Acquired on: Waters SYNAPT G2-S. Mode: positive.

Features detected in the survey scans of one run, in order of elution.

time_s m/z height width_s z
505 209.164 3.1e2 11 -
505 228.893 2.8e2 7 -
505 224.928 2.2e2 6 -
505 270.885 1.9e2 7 -
505 194.925 1.9e2 7 -
505 317.048 1.5e2 8 -
505 184.930 1.5e2 8 -
505 231.898 1.3e2 8 -
505 116.964 1.3e2 11 -
505 276.895 1.2e2 6 -
505 130.966 1.2e2 11 -
505 188.924 1.0e2 8 -
505 127.980 9.8e1 7 -
506 136.954 1.6e2 9 -
506 271.244 1.1e2 13 -
507 266.149 1.6e2 29 -
507 256.263 1.5e2 51 -
507 241.195 1.3e2 29 -
507 188.130 1.1e2 29 -
508 121.065 2.4e2 13 -
508 272.266 1.8e2 45 -
508 257.226 1.4e2 35 -
508 279.158 1.4e2 31 -
508 173.097 1.3e2 15 -
508 300.298 1.2e2 24 -
508 135.081 9.9e1 29 -
508 167.033 8.0e1 7 -
509 186.185 1.3e2 27 -
509 220.060 8.7e1 6 -
510 162.968 2.4e2 7 -
510 195.118 9.4e1 23 -
510 128.896 8.8e1 7 -
512 132.958 3.8e2 12 -
512 134.974 2.4e2 9 -
512 285.872 1.0e2 8 -
512 283.226 8.1e1 19 -
513 171.100 1.7e2 45 -
513 233.190 8.6e1 14 -
514 283.049 4.2e2 5 -
514 191.143 3.5e2 13 -
514 130.032 2.1e2 41 -
514 203.107 1.7e2 16 -
514 301.058 1.6e2 27 -
514 105.070 1.3e2 16 -
514 247.242 1.1e2 17 -
514 200.199 1.0e2 7 -
514 202.077 9.5e1 13 -
514 148.039 8.3e1 11 -
515 147.117 1.5e2 20 -
515 279.213 1.2e2 7 -
516 162.878 2.1e2 12 -
516 148.954 1.8e2 4 -
516 201.163 1.7e2 17 -
516 292.869 1.6e2 4 -
516 157.101 1.1e2 12 -
516 129.070 7.9e1 12 -
517 202.874 1.6e2 8 -
517 203.085 1.4e2 5 -
517 190.962 8.9e1 13 -
518 285.255 1.8e2 6 -
518 356.074 1.2e2 9 -
518 173.153 1.1e2 13 -
518 189.162 1.0e2 10 -
518 229.193 9.9e1 10 -
518 446.117 9.5e1 4 -
519 233.072 2.6e2 49 -
519 207.032 2.1e2 8 -
519 225.061 1.3e2 27 -
519 259.242 1.2e2 12 -
519 202.051 9.1e1 7 -
519 221.154 8.6e1 7 -
519 158.154 8.4e1 21 -
520 201.046 2.5e2 17 -
520 357.068 1.6e2 19 -
520 251.180 1.1e2 24 -
522 180.888 2.7e2 25 -
522 273.255 9.1e1 10 -
524 271.243 1.7e2 25 -
524 185.133 1.4e2 17 -
524 266.998 1.3e2 29 -
524 299.080 1.1e2 29 -
524 135.116 1.1e2 18 -
524 285.260 9.2e1 8 -
524 109.101 8.8e1 23 -
525 355.069 4.0e2 26 1
525 297.045 2.0e2 6 -
525 283.242 2.0e2 26 -
525 177.091 1.2e2 22 -
525 284.246 1.0e2 11 -
525 113.132 1.0e2 9 -
525 503.109 8.0e1 22 -
526 203.179 1.9e2 39 -
526 429.088 1.6e2 92 -
526 373.097 1.1e2 16 -
526 191.106 1.1e2 6 -
526 221.152 1.0e2 18 -
526 193.122 1.0e2 23 -
527 116.964 2.6e2 7 -
527 224.064 1.7e2 25 -
527 226.158 1.1e2 9 -
